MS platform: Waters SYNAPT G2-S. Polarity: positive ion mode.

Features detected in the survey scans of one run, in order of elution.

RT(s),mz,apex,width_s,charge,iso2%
455,329.172,3.7e3,23,-,-
455,350.253,3.0e3,23,1,15
460,242.284,7.8e3,12,-,-
463,316.320,5.8e4,16,-,-
463,272.294,3.3e3,23,-,-
463,329.230,2.7e3,20,-,-
468,258.279,7.0e3,16,-,-
476,282.279,8.4e3,16,-,-
476,139.988,2.6e3,170,-,-
480,307.187,4.2e3,16,1,-
480,286.310,3.5e3,20,-,-
488,332.330,1.2e5,12,1,-
488,359.240,1.5e4,13,-,-
504,289.153,2.6e4,12,-,-
508,318.240,3.3e3,12,-,-
516,365.135,3.9e4,16,1,-
516,335.219,4.0e3,20,1,-
516,269.209,2.8e3,16,-,-
519,335.125,3.0e5,12,1,-
519,351.099,3.2e4,12,-,-
519,149.023,4.2e3,12,-,-
519,421.231,4.2e3,12,-,-
519,317.208,3.1e3,16,-,-
519,313.234,2.9e3,16,-,-
519,279.192,2.7e3,21,1,-
524,301.141,7.7e4,13,-,-
536,771.484,1.5e4,20,-,-
536,683.431,5.6e3,12,-,-
536,228.232,2.9e3,17,-,-
539,327.250,6.2e3,15,-,-
539,283.224,5.6e3,15,-,-
539,313.213,4.3e3,15,1,-
539,634.451,3.2e3,20,-,-
539,463.301,2.7e3,12,-,-
539,419.275,2.4e3,12,-,-
544,331.224,3.9e3,25,1,-
544,375.249,2.8e3,17,-,-
548,309.203,1.3e4,17,1,-
548,350.265,2.7e3,17,-,-
552,297.239,2.6e4,21,1,-
552,341.265,1.0e4,20,1,-
556,473.343,6.1e3,20,-,-
556,429.317,3.1e3,16,1,-
561,575.410,5.5e3,20,1,-
561,619.436,2.7e3,36,1,-
564,399.307,2.3e4,16,1,3
564,443.333,1.4e4,20,1,4
564,487.358,7.9e3,20,1,-
564,184.889,2.7e3,87,-,-
568,311.255,7.7e4,15,1,2
568,355.281,2.6e4,25,1,-
568,531.384,8.4e3,23,1,-
568,170.096,5.6e3,124,1,-
572,337.234,1.0e4,16,-,-
572,173.078,9.0e3,266,-,-
572,256.264,3.5e3,20,-,-
580,229.141,4.8e3,257,-,-
584,325.271,1.5e4,12,-,-
584,215.125,3.3e3,277,1,-
589,217.104,5.9e3,261,1,-
589,369.296,3.5e3,20,-,-
589,226.951,3.2e3,163,-,-
592,457.348,2.3e3,16,-,-
604,550.626,3.4e3,16,1,-
616,606.392,7.9e3,11,-,-
636,413.265,3.5e4,16,1,-
639,393.296,6.6e3,16,-,-
667,441.296,5.6e3,20,1,5
706,357.146,3.1e3,31,1,-
738,610.182,4.5e3,16,1,44
750,521.378,3.2e3,11,-,-
777,685.433,3.9e3,13,-,-
793,124.087,1.2e4,257,-,-
793,371.162,4.1e3,36,-,-
793,273.167,2.6e3,257,-,-
797,226.951,1.7e4,13,-,-
797,158.964,7.1e3,13,-,-
797,216.922,3.9e3,13,-,-
802,247.166,8.4e3,23,-,-
802,230.140,8.1e3,16,-,-
802,118.086,6.6e3,13,-,-
802,140.068,3.2e3,17,-,-
802,103.956,2.3e3,31,-,-
805,115.964,9.7e3,12,-,-
805,125.986,7.9e3,12,-,-
805,117.959,4.2e3,12,-,-
805,133.930,4.2e3,23,-,-
805,102.954,2.5e3,12,-,-
810,101.950,4.4e3,15,-,-
810,115.957,3.6e3,15,-,-
810,131.930,3.4e3,12,-,-
810,142.976,2.8e3,15,-,-
825,113.964,1.7e4,44,-,-
830,137.987,9.1e3,49,1,-
833,208.943,4.3e3,55,-,-
833,130.966,3.3e3,51,1,-
